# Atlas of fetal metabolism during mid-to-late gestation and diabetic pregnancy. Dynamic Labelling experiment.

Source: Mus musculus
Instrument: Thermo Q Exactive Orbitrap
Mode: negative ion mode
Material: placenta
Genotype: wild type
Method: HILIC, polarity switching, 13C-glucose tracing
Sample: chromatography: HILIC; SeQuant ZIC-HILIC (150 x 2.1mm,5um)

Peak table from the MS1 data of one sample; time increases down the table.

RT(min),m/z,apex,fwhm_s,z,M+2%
9.37,625.9456,1.0e5,14,-,-
9.37,647.9273,9.9e4,14,-,-
9.37,669.9093,8.4e4,14,-,-
9.37,446.9575,6.3e4,17,-,-
9.37,543.9424,5.7e4,14,-,-
9.37,593.9143,5.4e4,17,-,-
9.37,158.9236,5.2e4,14,-,-
9.37,349.0530,5.2e4,24,-,-
9.37,103.0023,4.4e4,20,-,-
9.37,565.9245,4.3e4,14,-,-
9.37,359.9881,4.1e4,14,-,-
9.37,168.9799,3.6e4,10,-,-
9.37,297.0695,3.5e4,14,-,-
9.37,468.9391,3.5e4,17,-,-
9.37,691.8915,3.4e4,14,-,-
9.37,298.0229,2.3e4,17,-,-
9.37,587.9065,2.2e4,14,-,-
9.37,118.9971,2.1e4,21,-,-
9.37,132.8665,1.3e4,34,-,-
9.37,166.9560,1.3e4,34,-,-
9.37,139.9368,1.2e4,34,-,-
9.37,374.2437,1.1e4,48,-,-
9.42,317.0980,8.5e4,13,-,-
9.42,308.9775,5.9e4,13,-,-
9.42,211.0002,4.6e4,17,-,-
9.42,243.0614,2.7e4,13,-,-
9.42,544.9323,2.3e4,14,-,-
9.42,545.1707,2.3e4,24,-,-
9.42,587.1813,2.3e4,24,-,-
9.42,226.9798,1.7e4,31,-,-
9.42,94.9823,1.1e4,48,-,-
9.42,124.0390,1.0e4,48,-,-
9.42,208.0968,9.3e3,45,-,-
9.48,687.1946,5.8e4,24,1,-
9.48,261.0720,3.7e4,13,-,-
9.48,208.9334,3.1e4,38,-,-
9.48,73.9137,3.1e4,17,-,-
9.48,991.2878,3.1e4,13,-,-
9.48,567.1521,2.7e4,24,-,-
9.48,288.0830,2.6e4,20,-,-
9.48,271.9993,2.6e4,13,-,-
9.48,763.1891,2.4e4,24,-,-
9.48,504.1643,1.3e4,17,-,-
9.48,226.9953,1.0e4,34,-,-
9.53,274.1402,1.0e5,17,-,-
9.53,264.9076,6.4e4,58,-,-
9.53,991.4879,3.9e4,17,-,-
9.53,370.8715,3.6e4,48,-,-
9.53,991.6891,3.3e4,17,-,-
9.53,826.0728,3.1e4,17,-,-
9.53,825.9057,2.6e4,13,3,-
9.53,134.8932,2.1e4,44,-,-
9.53,991.8893,2.1e4,13,-,-
9.53,826.4062,2.0e4,20,-,-
9.53,589.1341,1.9e4,20,-,-
9.53,233.9986,1.7e4,13,-,-
9.53,286.8896,1.4e4,34,-,-
9.53,290.0285,1.3e4,38,-,-
9.53,258.9026,1.2e4,34,-,-
9.53,180.9249,1.2e4,31,-,-
9.53,96.9869,1.1e4,34,-,-
9.59,309.5056,1.3e5,14,-,-
9.59,244.9049,6.7e4,55,-,-
9.59,304.9001,4.7e4,55,-,-
9.59,620.0182,4.2e4,14,-,-
9.59,338.0654,4.0e4,14,-,-
9.59,400.8667,3.6e4,38,-,-
9.59,277.9239,3.0e4,48,-,-
9.59,173.9562,3.0e4,20,-,-
9.59,268.9237,2.6e4,38,-,-
9.59,171.9590,2.3e4,55,-,-
9.59,174.9534,1.9e4,45,-,-
9.59,416.8409,1.9e4,38,-,-
9.59,110.9686,1.9e4,14,-,-
9.59,237.9312,1.8e4,45,-,-
9.59,436.8433,1.8e4,48,-,-
9.59,347.9866,1.8e4,48,-,-
9.59,144.9740,1.6e4,41,-,-
9.59,767.2435,1.6e4,30,-,-
9.59,246.8970,1.3e4,31,-,-
9.59,246.0563,1.3e4,13,-,-
9.59,220.9352,9.9e3,14,-,-
9.65,188.9381,1.4e5,58,-,-
9.65,204.9121,8.3e4,65,-,-
9.65,294.9027,7.8e4,41,-,-
9.65,334.8952,7.6e4,41,-,-
9.65,232.9237,6.8e4,55,-,-
9.65,206.9488,5.7e4,55,-,-
9.65,310.8768,4.8e4,51,-,-
9.65,350.8690,3.2e4,41,-,-
9.65,312.9133,2.8e4,45,-,-
9.65,238.9281,2.3e4,48,-,-
9.65,216.9332,2.2e4,14,-,-
9.65,417.9742,1.5e4,34,-,-
9.65,134.9717,1.4e4,41,-,-
9.65,272.0179,1.3e4,14,-,-
9.71,206.9665,7.0e4,17,-,-
9.71,210.9712,6.6e4,24,-,-
9.71,423.9919,3.9e4,14,-,-
9.71,322.0434,2.9e4,14,-,-
9.71,138.9862,2.0e4,17,-,-
9.71,209.9750,1.9e4,14,-,-
9.77,236.0224,1.6e5,14,-,-
9.77,288.9489,8.4e4,21,-,-
9.77,205.0341,3.4e4,24,-,-
9.77,229.0708,1.1e4,44,-,-
9.82,226.9408,1.4e5,13,-,-
9.82,165.0392,1.3e5,24,-,-
9.82,187.9945,1.2e5,17,-,-
9.82,204.9979,1.2e5,17,-,-
9.82,246.0610,1.0e5,10,-,-
9.82,282.9522,1.0e5,13,-,-
9.82,105.0179,8.5e4,20,-,-
9.82,288.9585,8.3e4,10,-,-
9.82,351.0559,8.2e4,13,-,-
9.82,665.0663,7.0e4,17,-,-
9.82,332.0298,5.7e4,17,-,-
9.82,366.9354,4.9e4,10,-,-
9.82,116.9815,4.9e4,17,-,-
9.82,158.0808,4.3e4,20,-,-
9.82,671.0805,4.3e4,17,-,-
9.82,610.0550,4.3e4,17,-,-
9.82,326.0419,3.9e4,20,-,-
9.82,318.0933,3.9e4,20,-,-
9.82,313.0031,3.7e4,30,-,-
9.82,699.0715,3.5e4,17,-,-
9.82,693.0638,2.9e4,13,-,-
9.82,239.0587,1.8e4,889,-,-
9.82,868.2912,1.6e4,27,-,-
9.82,177.0908,1.4e4,520,-,-
9.82,141.0543,1.2e4,188,-,-
9.88,775.0578,1.1e5,17,1,15
9.88,296.0626,1.0e5,13,-,-
9.88,649.0981,9.2e4,17,-,-
9.88,98.9629,9.1e4,20,-,-
9.88,333.0275,8.2e4,13,2,-
9.88,829.0613,7.5e4,13,-,-
9.88,851.0438,7.0e4,13,-,-
9.88,138.9693,6.9e4,17,-,-
9.88,797.0403,6.8e4,20,-,-
9.88,140.0703,5.8e4,27,-,-
9.88,334.0253,4.2e4,13,-,-
9.88,873.0268,3.8e4,13,-,-
9.88,152.5333,3.6e4,13,-,-
9.88,96.9550,3.5e4,17,-,-
9.88,398.0149,2.9e4,13,-,-
9.88,320.0670,2.5e4,13,-,-
9.88,769.0504,2.5e4,13,-,-
9.88,166.0602,2.1e4,68,-,-
9.88,250.1440,1.9e4,905,-,-
9.88,205.1586,1.7e4,570,-,-
9.88,269.2478,1.6e4,813,-,-
9.88,461.1589,1.4e4,92,-,-
9.88,169.1221,1.4e4,731,-,-
9.88,147.0663,1.3e4,72,-,-
9.88,150.0005,1.3e4,655,-,-
9.88,182.9873,1.1e4,513,-,-
9.93,319.5655,1.3e5,13,-,-
9.93,191.0185,1.3e5,24,1,-
9.93,194.9357,1.2e5,13,-,-
9.93,238.8904,9.3e4,17,-,-
9.93,97.9580,7.3e4,20,-,-
9.93,96.9619,6.3e4,17,-,-
9.93,308.0470,5.3e4,20,-,-
9.93,275.0876,4.6e4,13,-,-
9.93,134.9146,4.5e4,20,-,-
9.93,276.5572,3.5e4,13,-,-
9.93,120.9364,3.4e4,20,-,-
9.93,925.2331,3.3e4,13,-,-
9.93,895.0093,3.1e4,13,-,-
9.93,286.0029,3.0e4,17,-,-
9.93,254.9904,2.6e4,13,-,-
9.93,215.0550,2.0e4,24,-,-
9.93,224.0819,1.3e4,511,-,-
9.93,125.0594,1.1e4,212,-,-
9.93,111.0550,9.4e3,48,-,-
9.99,260.8726,1.5e5,17,-,-
9.99,264.8982,7.5e4,23,-,-
9.99,216.9175,5.8e4,20,-,-
9.99,260.8821,5.4e4,13,-,-
9.99,238.8998,5.2e4,27,-,-
9.99,300.8649,4.9e4,17,-,-
9.99,395.0864,4.4e4,13,-,-
9.99,330.8696,4.1e4,27,-,-
9.99,336.8676,3.9e4,20,-,-
9.99,240.8793,3.3e4,20,-,-
9.99,174.9072,3.0e4,20,-,-
9.99,300.8744,2.8e4,27,-,-
9.99,358.8494,2.8e4,17,-,-
9.99,139.0387,2.8e4,13,-,-
9.99,307.9846,2.7e4,20,-,-
9.99,576.1037,2.5e4,13,-,-
9.99,849.2470,1.7e4,17,-,-
9.99,172.9913,1.1e4,85,-,-
10.05,353.0033,1.5e5,13,-,-
10.05,175.9973,2.7e4,13,-,-
10.10,247.0562,3.2e4,17,-,-
10.10,229.0455,2.6e4,14,-,-
10.10,198.9167,1.1e4,65,-,-
10.10,201.9851,9.8e3,31,-,-
